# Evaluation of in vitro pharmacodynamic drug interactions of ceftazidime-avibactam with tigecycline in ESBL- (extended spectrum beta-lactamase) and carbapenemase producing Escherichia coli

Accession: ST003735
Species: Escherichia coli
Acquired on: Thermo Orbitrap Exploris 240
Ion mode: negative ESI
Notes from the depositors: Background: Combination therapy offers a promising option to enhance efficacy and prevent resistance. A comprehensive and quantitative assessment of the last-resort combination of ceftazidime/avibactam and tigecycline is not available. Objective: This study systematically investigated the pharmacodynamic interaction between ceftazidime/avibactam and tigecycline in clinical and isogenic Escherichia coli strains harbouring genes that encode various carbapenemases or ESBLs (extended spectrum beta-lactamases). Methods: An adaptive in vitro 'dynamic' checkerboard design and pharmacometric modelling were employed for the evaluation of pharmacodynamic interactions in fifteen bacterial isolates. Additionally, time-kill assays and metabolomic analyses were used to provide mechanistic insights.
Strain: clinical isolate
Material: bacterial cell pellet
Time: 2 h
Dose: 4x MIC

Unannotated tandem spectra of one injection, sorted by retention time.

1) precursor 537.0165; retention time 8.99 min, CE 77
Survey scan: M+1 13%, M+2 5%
59.0139   680 / 127.0014   763 / 141.0171   1000 / 209.0043   68 / 223.0204   49

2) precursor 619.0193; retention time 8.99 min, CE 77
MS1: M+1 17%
127.0014   618 / 141.0170   1000 / 209.0034   60 / 223.0198   73

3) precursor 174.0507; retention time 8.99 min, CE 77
59.0140   86 / 92.0476   1000

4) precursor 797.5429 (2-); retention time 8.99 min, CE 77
223.0200   984 / 224.0244   47 / 305.0230   1000 / 306.0278   48 / 387.0274   191

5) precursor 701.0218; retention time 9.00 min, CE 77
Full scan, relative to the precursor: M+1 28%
127.0014   527 / 141.0170   1000 / 209.0041   78 / 223.0199   91 / 291.0071   53 / 305.0231   33

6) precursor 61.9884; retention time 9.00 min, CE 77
45.9936   80 / 61.9884   1000

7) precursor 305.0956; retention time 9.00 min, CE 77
59.0139   1000 / 141.0171   598

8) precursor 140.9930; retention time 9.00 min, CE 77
59.0139   1000

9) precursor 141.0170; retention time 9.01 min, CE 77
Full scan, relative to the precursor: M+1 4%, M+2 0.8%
59.0139   1000

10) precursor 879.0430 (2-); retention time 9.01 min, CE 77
223.0200   674 / 305.0229   1000 / 387.0258   283

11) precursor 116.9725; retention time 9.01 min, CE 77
59.0139   1000 / 93.9063   173 / 95.8859   179 / 97.0729   193 / 99.9257   253

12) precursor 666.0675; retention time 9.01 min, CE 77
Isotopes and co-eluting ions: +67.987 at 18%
92.0476   813 / 141.0171   1000 / 168.0988   44 / 174.0508   989 / 185.2017   44 / 205.9037   51 / 223.0197   64 / 256.0558   76 / 262.2362   51 / 345.1145   46 / 493.0691   44
